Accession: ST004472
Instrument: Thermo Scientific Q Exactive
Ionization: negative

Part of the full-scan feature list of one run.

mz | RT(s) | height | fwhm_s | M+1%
389.529 | 169 | 1.4e6 | 4 | -
473.217 | 169 | 2.0e7 | 5 | 29
94.980 | 170 | 2.0e6 | 12 | -
119.017 | 170 | 1.7e6 | 32 | -
263.628 | 171 | 7.2e6 | 6 | 29
528.262 | 171 | 3.1e6 | 5 | 27
433.316 | 171 | 1.9e6 | 5 | -
158.061 | 173 | 2.3e6 | 14 | -
87.009 | 173 | 3.2e6 | 7 | 4
165.040 | 173 | 3.1e6 | 5 | 6
512.268 | 174 | 1.6e7 | 5 | 30
140.035 | 174 | 1.5e6 | 9 | 7
467.155 | 174 | 1.0e6 | 10 | 27
514.283 | 174 | 6.7e7 | 5 | 29
225.062 | 174 | 2.0e6 | 4 | 5
115.076 | 174 | 1.7e6 | 5 | 7
184.025 | 174 | 9.6e5 | 12 | 10
144.045 | 176 | 5.4e6 | 4 | 11
463.327 | 176 | 2.0e6 | 4 | 27
410.200 | 178 | 2.8e6 | 4 | 24
134.894 | 178 | 1.8e6 | 4 | -
71.013 | 179 | 1.4e6 | 28 | -
365.246 | 180 | 3.6e6 | 7 | 20
393.277 | 180 | 1.7e6 | 8 | 21
242.176 | 180 | 1.1e6 | 4 | 18
530.280 | 180 | 1.1e6 | 7 | 29
331.143 | 180 | 1.0e6 | 4 | 29
602.346 | 181 | 1.6e7 | 5 | 33
554.346 | 181 | 1.5e7 | 5 | 29
582.377 | 181 | 7.8e6 | 5 | -
578.346 | 181 | 6.7e6 | 5 | 31
619.288 | 181 | 6.6e6 | 5 | 32
500.278 | 181 | 5.8e6 | 5 | -
330.134 | 181 | 4.0e6 | 4 | 29
626.346 | 181 | 3.7e6 | 5 | 34
524.278 | 181 | 3.6e6 | 5 | 31
580.362 | 181 | 2.5e6 | 5 | 30
452.278 | 181 | 2.2e6 | 5 | 25
599.319 | 181 | 1.7e6 | 5 | -
661.275 | 181 | 1.6e6 | 6 | 31
568.267 | 181 | 9.0e5 | 5 | 31
595.288 | 181 | 8.9e5 | 5 | -
583.380 | 182 | 2.6e6 | 5 | 21
480.309 | 182 | 2.1e6 | 5 | 27
172.040 | 182 | 1.7e6 | 7 | 12
501.281 | 182 | 1.7e6 | 5 | -
476.278 | 182 | 1.2e6 | 5 | -
530.301 | 182 | 1.1e7 | 6 | 27
578.302 | 182 | 1.1e7 | 6 | 31
558.333 | 182 | 5.3e6 | 6 | 30
554.302 | 182 | 4.8e6 | 6 | 27
602.304 | 182 | 2.4e6 | 6 | 36
556.318 | 182 | 1.5e6 | 6 | 32
464.301 | 184 | 1.2e6 | 9 | 28
224.067 | 185 | 1.7e6 | 9 | -
258.055 | 185 | 9.6e5 | 7 | 10
162.839 | 187 | 1.1e6 | 4 | -
160.842 | 187 | 1.0e6 | 4 | -
141.017 | 206 | 1.6e6 | 36 | -
92.928 | 206 | 1.4e6 | 42 | -
94.925 | 206 | 9.4e5 | 42 | -
85.999 | 208 | 1.5e6 | 40 | 1
158.061 | 238 | 6.2e6 | 35 | 11
80.917 | 241 | 2.1e6 | 28 | -
78.919 | 241 | 1.9e6 | 27 | -
293.176 | 244 | 1.6e6 | 17 | -
248.997 | 245 | 4.9e6 | 21 | 11
159.030 | 251 | 1.1e6 | 21 | 7
101.024 | 251 | 9.0e5 | 20 | -
157.123 | 251 | 1.2e6 | 13 | 11
241.073 | 258 | 3.3e6 | 4 | 13
87.009 | 258 | 1.1e6 | 22 | -
514.284 | 259 | 1.3e6 | 8 | 28
254.981 | 280 | 1.8e6 | 34 | 7
150.056 | 401 | 1.3e6 | 90 | -
204.043 | 405 | 1.1e6 | 87 | -
168.066 | 406 | 4.1e6 | 91 | 10
293.176 | 421 | 3.2e6 | 14 | 19
329.152 | 422 | 1.1e6 | 15 | -
287.612 | 430 | 2.1e6 | 4 | 31
288.619 | 430 | 1.5e6 | 4 | 33
219.037 | 430 | 1.9e6 | 57 | -
295.609 | 430 | 1.7e6 | 4 | 30
512.268 | 431 | 3.5e6 | 4 | -
554.345 | 431 | 1.3e6 | 3 | 30
602.345 | 431 | 9.9e5 | 3 | 34
452.278 | 431 | 1.4e6 | 4 | 24
514.284 | 432 | 2.2e7 | 4 | 30
530.301 | 432 | 1.4e7 | 4 | 26
578.301 | 432 | 1.2e7 | 4 | 31
558.333 | 432 | 6.5e6 | 4 | 27
554.301 | 432 | 6.1e6 | 4 | 27
619.288 | 432 | 3.4e6 | 4 | 32
500.278 | 432 | 3.1e6 | 4 | 26
602.301 | 432 | 2.6e6 | 4 | 30
524.278 | 432 | 1.7e6 | 4 | -
556.317 | 432 | 1.7e6 | 4 | 30
480.309 | 432 | 1.3e6 | 4 | 23
599.319 | 432 | 1.0e6 | 4 | 28
296.617 | 432 | 1.0e6 | 5 | 30
513.271 | 432 | 9.7e5 | 3 | -
279.039 | 455 | 1.3e6 | 24 | -
462.989 | 462 | 1.6e6 | 46 | -
331.480 | 466 | 1.1e6 | 45 | -
328.484 | 467 | 1.9e6 | 45 | -
327.486 | 467 | 9.9e5 | 46 | -
199.970 | 468 | 9.7e5 | 46 | -
125.946 | 469 | 2.3e6 | 46 | -
106.923 | 469 | 1.3e6 | 46 | -
301.982 | 469 | 2.3e6 | 47 | -
355.984 | 469 | 1.8e6 | 46 | -
409.986 | 469 | 1.4e6 | 46 | 43
302.066 | 469 | 4.6e6 | 26 | 11
195.976 | 470 | 8.9e6 | 47 | -
197.973 | 470 | 4.3e6 | 47 | -
248.979 | 470 | 2.0e6 | 47 | -
74.940 | 470 | 1.1e6 | 46 | -
299.985 | 470 | 9.9e5 | 47 | -
70.946 | 470 | 7.6e6 | 46 | -
72.943 | 470 | 5.8e6 | 46 | -
464.986 | 470 | 1.0e6 | 47 | -
140.976 | 470 | 1.1e7 | 47 | -
142.973 | 470 | 1.1e7 | 47 | -
193.979 | 470 | 6.8e6 | 47 | -
89.969 | 470 | 4.7e6 | 46 | -
329.483 | 470 | 2.2e6 | 45 | -
356.983 | 471 | 2.2e6 | 46 | -
250.976 | 471 | 1.3e6 | 47 | -
108.920 | 471 | 1.3e6 | 47 | -
246.982 | 471 | 1.3e6 | 46 | -
87.972 | 471 | 7.0e6 | 47 | -
144.970 | 471 | 3.5e6 | 47 | -
303.979 | 471 | 1.8e6 | 47 | -
128.035 | 471 | 1.1e6 | 32 | -
357.981 | 471 | 1.1e6 | 44 | -
123.949 | 471 | 2.2e6 | 47 | -
330.481 | 472 | 1.8e6 | 45 | -
407.989 | 473 | 9.4e5 | 46 | -
382.486 | 473 | 1.0e6 | 46 | -
354.986 | 473 | 1.9e6 | 46 | -
101.024 | 477 | 2.0e6 | 8 | 4
124.991 | 478 | 1.9e6 | 7 | 3
216.981 | 480 | 9.7e5 | 8 | -
92.928 | 480 | 1.6e6 | 58 | -
94.925 | 480 | 1.1e6 | 58 | -
144.012 | 480 | 9.8e5 | 10 | 5
100.022 | 480 | 9.8e5 | 10 | -
303.146 | 481 | 9.8e5 | 8 | 15
157.036 | 483 | 9.8e5 | 15 | -
139.984 | 483 | 1.0e6 | 8 | -
132.012 | 484 | 1.3e6 | 14 | 4
319.139 | 484 | 9.2e5 | 11 | 16
129.019 | 485 | 1.6e6 | 11 | 6
261.055 | 487 | 1.6e6 | 14 | 12
134.047 | 487 | 1.4e6 | 20 | 6
122.975 | 487 | 1.2e6 | 16 | 3
226.996 | 487 | 3.0e6 | 21 | 7
155.911 | 487 | 8.8e5 | 11 | 16
142.998 | 488 | 8.7e5 | 22 | -
182.930 | 488 | 4.7e6 | 10 | 13
134.894 | 488 | 1.5e6 | 22 | -
258.055 | 488 | 1.0e6 | 21 | -
209.949 | 491 | 1.1e7 | 19 | 12
197.808 | 505 | 3.5e6 | 7 | 2
195.811 | 505 | 2.8e6 | 7 | 2
160.842 | 505 | 2.0e6 | 4 | 3
89.024 | 511 | 1.1e7 | 17 | -
92.034 | 511 | 1.5e6 | 17 | -
103.040 | 513 | 1.2e7 | 12 | 4
189.040 | 519 | 1.3e7 | 10 | 8
281.099 | 532 | 1.1e7 | 11 | 10
254.080 | 532 | 7.5e6 | 10 | 11
437.213 | 532 | 6.3e6 | 6 | 21
146.082 | 532 | 9.4e5 | 9 | -
218.103 | 532 | 7.4e7 | 10 | 10
204.085 | 534 | 1.1e6 | 26 | 5
203.082 | 537 | 9.3e6 | 25 | -
164.071 | 543 | 5.7e7 | 29 | 10
147.045 | 545 | 2.2e6 | 29 | -
130.040 | 552 | 1.1e6 | 3 | -
160.061 | 553 | 3.4e6 | 8 | 7
146.966 | 558 | 3.8e6 | 65 | -
116.035 | 558 | 9.9e5 | 8 | -
130.039 | 558 | 1.5e6 | 3 | -
349.080 | 560 | 1.1e6 | 7 | 13
126.905 | 560 | 1.5e6 | 33 | -
130.134 | 560 | 1.7e6 | 8 | 7
201.025 | 561 | 2.5e6 | 37 | -
119.017 | 561 | 2.4e6 | 80 | -
268.122 | 561 | 1.4e6 | 10 | 9
179.038 | 562 | 1.4e6 | 26 | -
130.135 | 562 | 1.7e6 | 4 | -
130.039 | 563 | 1.7e6 | 3 | -
337.044 | 565 | 6.2e6 | 7 | 11
231.098 | 565 | 2.3e6 | 7 | 11
360.071 | 565 | 2.2e6 | 7 | 11
237.091 | 565 | 1.9e7 | 7 | -
128.035 | 565 | 8.7e6 | 6 | 5
146.045 | 565 | 3.4e6 | 6 | 6
187.072 | 565 | 2.8e6 | 7 | 9
216.098 | 567 | 1.9e6 | 7 | 9
305.044 | 567 | 1.8e6 | 7 | -
239.087 | 567 | 8.7e5 | 7 | -
238.094 | 567 | 1.6e6 | 7 | 9
155.001 | 567 | 1.7e6 | 86 | -
130.040 | 569 | 2.3e6 | 3 | -
134.894 | 571 | 4.1e6 | 12 | -
136.891 | 571 | 1.4e6 | 10 | 11
116.928 | 571 | 9.8e5 | 11 | -
130.039 | 572 | 2.8e6 | 2 | -
130.134 | 574 | 3.1e6 | 11 | 7
212.090 | 575 | 1.7e6 | 29 | 9
293.175 | 575 | 1.2e6 | 75 | -
130.087 | 577 | 2.2e8 | 32 | 7
226.075 | 577 | 1.1e6 | 18 | -
94.980 | 578 | 1.4e6 | 60 | -
130.040 | 582 | 2.8e6 | 7 | -
130.133 | 583 | 2.1e6 | 3 | 8
130.135 | 583 | 2.5e6 | 7 | 7
130.136 | 590 | 1.7e6 | 3 | 7
126.905 | 593 | 1.2e6 | 52 | -
146.966 | 596 | 3.4e6 | 31 | -
209.949 | 597 | 1.8e6 | 27 | 12
130.039 | 597 | 1.6e6 | 5 | -
271.004 | 602 | 1.2e6 | 41 | -
130.039 | 603 | 1.6e6 | 6 | -
249.022 | 607 | 2.0e6 | 22 | -
125.010 | 608 | 1.3e6 | 34 | -
124.007 | 609 | 5.9e7 | 33 | 0
79.957 | 609 | 1.4e6 | 41 | -
130.134 | 611 | 1.7e6 | 16 | -
124.051 | 611 | 8.8e5 | 12 | -
130.040 | 612 | 1.7e6 | 8 | -
130.135 | 616 | 1.0e6 | 4 | -
140.035 | 619 | 1.1e6 | 34 | -
148.043 | 626 | 5.9e6 | 67 | -
176.092 | 649 | 4.0e6 | 45 | -
146.966 | 666 | 3.8e6 | 37 | -
181.070 | 666 | 1.1e6 | 62 | -
105.989 | 667 | 9.1e5 | 96 | -
180.066 | 667 | 1.1e7 | 64 | -
208.985 | 687 | 1.1e6 | 46 | -
141.017 | 692 | 1.2e7 | 69 | -
222.134 | 695 | 1.4e6 | 6 | 9
201.025 | 696 | 5.3e6 | 29 | -
121.029 | 696 | 2.2e6 | 395 | 9
128.035 | 699 | 9.6e6 | 5 | 6
360.071 | 699 | 1.0e6 | 6 | 12
237.091 | 699 | 9.4e6 | 6 | 8
337.044 | 699 | 3.1e6 | 5 | 10
124.051 | 699 | 1.8e6 | 1 | -
231.098 | 699 | 1.1e6 | 5 | 9
123.962 | 699 | 2.1e6 | 2 | -
187.072 | 700 | 1.4e6 | 5 | 8
216.099 | 700 | 1.2e6 | 6 | -
124.007 | 701 | 1.7e8 | 6 | 0
249.022 | 701 | 7.6e6 | 5 | 4
125.010 | 701 | 3.9e6 | 6 | -
79.957 | 701 | 3.9e6 | 6 | -
125.006 | 701 | 1.4e6 | 6 | -
499.051 | 701 | 9.0e5 | 5 | 12
116.111 | 701 | 1.0e6 | 2 | -
116.071 | 703 | 7.2e7 | 14 | 6
310.091 | 705 | 2.4e6 | 8 | -
123.963 | 705 | 1.0e6 | 3 | -
302.155 | 708 | 2.3e6 | 14 | -
119.976 | 708 | 2.7e6 | 21 | -
379.145 | 708 | 2.2e6 | 48 | 1
221.053 | 716 | 6.0e7 | 39 | -
223.050 | 716 | 1.9e7 | 40 | 0
220.049 | 716 | 4.9e6 | 39 | -
222.046 | 716 | 1.6e6 | 39 | -
245.043 | 721 | 1.6e7 | 10 | 7
305.045 | 721 | 7.7e6 | 33 | 11
165.019 | 725 | 9.0e5 | 9 | -
184.073 | 731 | 6.0e6 | 37 | -
182.009 | 731 | 5.0e6 | 14 | 8
136.051 | 732 | 2.3e6 | 38 | -
138.019 | 732 | 2.3e6 | 16 | -
94.030 | 733 | 3.0e6 | 14 | -
90.019 | 736 | 1.5e6 | 37 | -
74.023 | 736 | 9.6e6 | 37 | -
92.034 | 736 | 1.8e7 | 37 | -
118.041 | 736 | 9.1e6 | 37 | -
105.038 | 736 | 7.2e6 | 40 | -
149.055 | 736 | 5.3e6 | 37 | -
371.159 | 736 | 4.5e6 | 33 | -
244.094 | 736 | 2.4e6 | 37 | -
154.062 | 736 | 1.7e6 | 37 | -
185.076 | 737 | 7.4e7 | 37 | -
245.097 | 737 | 2.9e7 | 37 | 2
167.065 | 737 | 8.8e6 | 37 | -
123.048 | 737 | 8.5e6 | 37 | -
89.043 | 737 | 1.2e6 | 37 | -
187.080 | 737 | 1.0e6 | 36 | -
248.071 | 738 | 1.5e7 | 49 | -
247.068 | 738 | 1.3e6 | 48 | -
265.082 | 742 | 1.5e6 | 8 | -
200.020 | 748 | 9.0e5 | 7 | -
146.966 | 758 | 2.1e6 | 12 | -
85.999 | 760 | 1.1e6 | 114 | -
165.019 | 763 | 1.7e6 | 8 | -
146.017 | 765 | 1.2e6 | 11 | -
101.024 | 765 | 4.6e6 | 11 | 5
145.014 | 766 | 2.1e7 | 11 | -
245.043 | 766 | 1.0e7 | 9 | 7
140.035 | 768 | 7.1e6 | 10 | 7
184.025 | 768 | 4.6e6 | 9 | 8
96.045 | 768 | 3.3e6 | 10 | 6
265.083 | 770 | 1.2e6 | 8 | 14
159.030 | 772 | 1.1e6 | 11 | 7
126.905 | 775 | 1.8e6 | 109 | -
146.966 | 777 | 3.0e6 | 19 | -
348.087 | 780 | 8.8e5 | 7 | 14
115.003 | 782 | 1.1e7 | 9 | 5
71.013 | 782 | 1.1e6 | 9 | -
145.014 | 791 | 3.7e7 | 10 | 6
140.035 | 791 | 1.2e7 | 8 | 6
101.024 | 791 | 8.1e6 | 10 | 4
184.025 | 791 | 7.4e6 | 8 | 8
96.045 | 791 | 5.7e6 | 8 | 5
348.087 | 795 | 2.6e6 | 7 | 12
108.012 | 795 | 2.2e6 | 19 | 2
167.997 | 795 | 1.2e6 | 10 | -
115.003 | 797 | 1.4e7 | 7 | 5
195.051 | 797 | 6.1e6 | 33 | 8
71.013 | 797 | 1.5e6 | 7 | 4
88.040 | 797 | 1.4e6 | 20 | -
201.071 | 798 | 2.0e6 | 25 | -
146.966 | 799 | 2.6e6 | 13 | -
118.051 | 800 | 3.9e7 | 17 | 5
251.070 | 803 | 4.8e6 | 7 | 9
164.038 | 804 | 2.0e6 | 12 | -
201.025 | 806 | 2.1e6 | 60 | 2
144.078 | 808 | 1.5e6 | 13 | 6
144.066 | 808 | 1.3e6 | 18 | -
131.035 | 808 | 1.2e6 | 14 | 6
188.056 | 809 | 2.7e7 | 8 | 8
161.045 | 810 | 1.8e6 | 8 | 7
212.092 | 810 | 1.1e6 | 7 | 12
117.019 | 811 | 1.5e7 | 7 | 5
320.092 | 811 | 2.0e6 | 9 | 11
152.002 | 811 | 1.6e6 | 10 | 3
73.029 | 811 | 1.6e6 | 9 | -
147.030 | 812 | 6.3e6 | 8 | 6
87.009 | 812 | 1.3e6 | 22 | 4
129.019 | 812 | 9.5e5 | 6 | 6
166.014 | 813 | 3.4e7 | 11 | 8
74.024 | 813 | 1.5e7 | 17 | 3
122.024 | 813 | 9.3e6 | 11 | 7
304.061 | 813 | 3.9e6 | 13 | 11
75.008 | 813 | 1.8e6 | 77 | -
103.003 | 815 | 2.7e6 | 7 | 4
145.062 | 817 | 3.8e7 | 13 | 6
182.009 | 817 | 7.6e6 | 8 | 9
94.030 | 817 | 5.7e6 | 8 | 5
138.019 | 817 | 3.8e6 | 8 | 7
127.051 | 817 | 2.8e6 | 11 | 6
403.555 | 817 | 1.9e6 | 9 | 29
288.120 | 818 | 5.8e6 | 10 | 13
613.160 | 820 | 4.3e6 | 8 | 29
306.247 | 820 | 2.5e6 | 13 | 10
133.062 | 820 | 2.4e6 | 6 | -
305.910 | 820 | 1.2e6 | 15 | -
328.058 | 820 | 1.1e6 | 13 | 14
305.900 | 820 | 1.0e6 | 11 | -
306.076 | 821 | 2.6e8 | 10 | 11
146.045 | 821 | 1.6e8 | 10 | 6
104.035 | 821 | 2.7e7 | 18 | -
128.035 | 821 | 2.1e7 | 10 | 5
102.056 | 821 | 1.9e7 | 10 | 5
272.088 | 821 | 2.7e6 | 8 | 10
132.965 | 821 | 2.5e6 | 8 | 5
136.024 | 821 | 1.6e6 | 16 | -
71.013 | 821 | 1.2e6 | 10 | 3
72.009 | 821 | 8.9e5 | 19 | -
173.056 | 823 | 6.3e6 | 8 | 7
145.990 | 823 | 1.7e6 | 10 | -
382.550 | 823 | 1.7e6 | 10 | -
403.148 | 823 | 9.3e5 | 8 | 17
133.014 | 825 | 1.7e8 | 14 | 5
115.003 | 825 | 8.6e6 | 14 | 4
316.116 | 826 | 1.1e7 | 10 | 9
242.080 | 826 | 3.4e6 | 10 | 6
89.024 | 826 | 1.8e6 | 18 | 2
88.040 | 826 | 1.0e6 | 11 | -
132.030 | 828 | 1.3e7 | 10 | 5
160.061 | 828 | 6.2e6 | 11 | 8
219.562 | 828 | 1.1e6 | 10 | 21
98.025 | 830 | 2.1e6 | 11 | 4
198.017 | 830 | 8.8e5 | 8 | -
214.048 | 831 | 2.5e7 | 10 | 6
344.032 | 831 | 4.7e6 | 11 | 11
131.082 | 831 | 4.0e6 | 8 | 5
174.088 | 831 | 3.7e6 | 8 | 6
321.087 | 831 | 3.6e6 | 10 | 10
126.905 | 831 | 1.9e6 | 7 | -
187.108 | 831 | 1.6e6 | 7 | -
158.939 | 831 | 1.5e6 | 5 | -
304.115 | 831 | 1.3e6 | 10 | 10
